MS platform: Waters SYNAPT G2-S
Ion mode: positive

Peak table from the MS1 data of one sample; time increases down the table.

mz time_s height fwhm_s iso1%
269.136 192 8.2e2 7 -
407.086 192 6.4e2 16 -
918.537 192 5.2e2 4 -
245.044 192 5.1e2 6 -
199.075 192 4.1e2 11 -
172.097 192 3.9e2 6 -
345.152 192 3.8e2 5 -
240.160 193 3.8e3 5 -
280.151 193 1.8e3 6 -
147.117 193 9.5e2 5 -
165.127 193 9.3e2 6 -
383.168 193 7.1e2 5 -
225.147 193 4.2e2 7 -
121.101 194 7.5e3 5 -
110.060 194 5.4e3 5 -
294.107 194 3.4e3 6 -
192.138 194 3.2e3 5 -
135.117 194 3.0e3 5 -
145.101 194 1.8e3 5 -
191.143 194 1.6e3 7 -
119.085 194 1.6e3 5 -
265.142 194 1.3e3 6 -
107.085 194 1.2e3 6 -
220.133 194 1.1e3 7 -
604.748 194 1.0e3 4 -
194.080 194 9.4e2 8 -
233.117 194 7.7e2 6 -
173.132 194 7.5e2 5 -
138.054 194 7.0e2 7 -
292.116 194 5.9e2 8 -
1133.453 194 4.2e2 5 -
1170.543 196 3.0e3 5 62
309.177 196 2.1e3 5 -
457.730 196 1.4e3 5 -
287.196 196 9.9e2 7 -
337.038 196 9.8e2 11 -
291.120 196 8.0e2 5 -
999.435 196 7.9e2 5 154
666.625 196 6.4e2 6 111
286.079 196 6.3e2 12 -
139.074 196 4.7e2 5 -
309.131 196 3.9e2 19 -
275.125 197 2.2e3 3 -
106.066 197 1.0e3 7 -
217.122 197 9.0e2 5 -
189.127 197 7.1e2 5 -
171.117 197 4.6e2 6 -
306.131 197 4.5e2 8 -
487.902 198 1.4e3 5 73
731.851 198 8.5e2 5 -
307.058 198 5.2e2 13 -
151.075 198 5.1e2 10 -
256.154 199 5.7e3 4 -
285.076 199 2.9e3 14 -
412.142 199 2.8e3 5 -
235.094 199 1.4e3 4 -
181.122 199 1.3e3 7 -
785.369 199 1.1e3 5 -
258.169 199 7.3e2 6 -
302.057 199 7.0e2 6 -
293.135 199 6.4e2 6 -
195.101 199 6.0e2 11 -
785.769 199 4.7e2 6 -
980.972 199 4.6e2 6 140
785.570 199 4.3e2 5 -
239.126 199 4.2e2 4 -
233.076 200 2.2e3 4 -
280.152 200 1.8e3 5 -
431.134 200 1.5e3 4 -
287.091 200 1.5e3 6 -
273.103 200 1.4e3 5 -
567.617 200 1.1e3 4 75
209.048 200 8.2e2 6 -
139.007 200 6.8e2 6 -
785.173 200 6.4e2 7 -
231.080 200 6.0e2 8 -
243.032 200 5.8e2 4 -
297.168 200 5.3e2 8 -
198.034 200 4.4e2 4 -
208.085 200 4.0e2 4 -
415.164 201 6.2e3 4 19
211.094 201 4.5e3 5 12
227.059 201 3.5e3 6 14
401.174 201 2.3e3 4 17
430.128 201 2.0e3 4 -
156.065 201 1.2e3 4 -
251.126 201 1.1e3 5 -
373.148 201 1.1e3 3 -
161.060 201 1.1e3 4 -
385.184 201 9.3e2 7 -
603.267 201 9.0e2 4 -
981.209 201 8.3e2 5 82
618.308 201 7.8e2 6 59
383.167 201 7.5e2 4 -
259.075 201 7.1e2 5 -
850.921 201 6.9e2 5 -
135.117 201 6.1e2 7 -
433.136 201 5.8e2 4 -
918.453 201 4.3e2 7 -
195.121 201 4.2e2 5 -
637.315 201 3.8e2 8 -
261.121 202 6.8e3 4 -
134.096 202 5.8e3 4 -
365.120 202 5.1e3 4 -
360.165 202 3.5e3 4 -
197.129 202 3.4e3 4 -
307.117 202 2.6e3 4 -
194.066 202 2.3e3 4 -
569.189 202 1.7e3 4 -
311.183 202 1.3e3 4 -
397.147 202 9.9e2 3 -
167.107 202 9.0e2 8 -
427.090 202 8.5e2 4 -
381.093 202 7.9e2 4 -
466.170 202 7.8e2 4 -
618.559 202 7.2e2 3 46
564.265 202 6.9e2 6 -
824.409 202 6.4e2 8 -
283.103 202 6.3e2 5 -
199.181 202 5.9e2 4 -
441.118 202 5.9e2 7 -
824.078 202 4.8e2 8 87
251.054 202 3.8e2 3 -
964.405 203 4.4e3 5 44
295.150 203 1.1e3 7 -
837.070 203 5.1e2 6 141
357.004 203 4.0e2 22 -
153.055 203 3.8e2 4 -
824.742 203 3.8e2 8 97
704.322 204 1.2e3 6 58
563.860 204 7.0e2 4 -
193.121 204 6.2e2 8 -
563.659 204 6.0e2 5 -
198.115 204 4.3e2 6 -
225.079 204 4.2e2 7 -
460.211 205 2.1e3 4 -
704.824 205 2.1e3 6 -
704.573 205 2.0e3 6 49
197.081 205 1.4e3 5 -
293.138 205 1.3e3 4 -
938.759 205 6.3e2 6 168
564.062 205 5.7e2 6 -
162.113 205 4.7e2 4 -
165.091 206 1.5e3 4 -
704.323 206 1.2e3 3 60
252.033 206 8.5e2 5 -
137.096 206 4.0e2 14 -
238.106 207 4.5e3 5 16
817.429 207 3.5e3 4 42
130.065 207 3.4e3 5 -
141.091 207 2.7e3 5 -
193.086 207 1.4e3 6 -
216.123 207 1.3e3 3 -
198.113 207 1.0e3 4 -
254.070 207 8.5e2 3 -
235.094 207 8.1e2 7 -
219.138 207 5.8e2 12 -
314.102 207 3.9e2 3 -
170.118 208 1.2e3 5 -
508.182 208 1.1e3 4 -
247.134 208 7.1e2 7 -
415.229 208 6.6e2 8 -
428.189 208 6.4e2 3 -
252.121 208 4.4e2 8 -
682.562 208 3.8e2 6 -
570.288 209 3.1e3 5 82
173.083 209 1.7e3 4 -
682.816 209 7.4e2 8 87
683.066 209 6.4e2 7 -
344.152 209 5.4e2 5 -
910.085 209 3.9e2 7 -
342.054 210 6.3e3 5 -
233.141 210 5.8e3 5 -
218.079 210 5.8e3 5 -
234.149 210 5.4e3 5 -
209.117 210 3.5e3 5 -
218.118 210 2.2e3 5 -
172.076 210 1.9e3 5 -
106.065 210 1.2e3 5 -
168.102 210 1.1e3 5 -
144.080 210 9.2e2 5 -
188.107 210 9.1e2 5 -
204.138 210 9.0e2 6 -
181.086 210 8.1e2 5 -
186.092 210 7.9e2 5 -
195.099 212 3.2e3 5 -
162.022 212 1.9e3 4 -
197.117 212 1.3e3 6 -
109.101 212 1.2e3 5 -
549.492 212 1.2e3 8 -
413.141 212 1.1e3 7 -
549.694 212 1.0e3 5 -
211.064 212 9.8e2 6 -
686.369 212 8.1e2 10 98
205.085 212 4.6e2 9 -
351.015 212 4.3e2 19 -
549.293 213 2.0e3 6 -
686.359 213 1.3e3 7 59
686.112 213 1.1e3 7 100
215.128 213 1.1e3 5 -
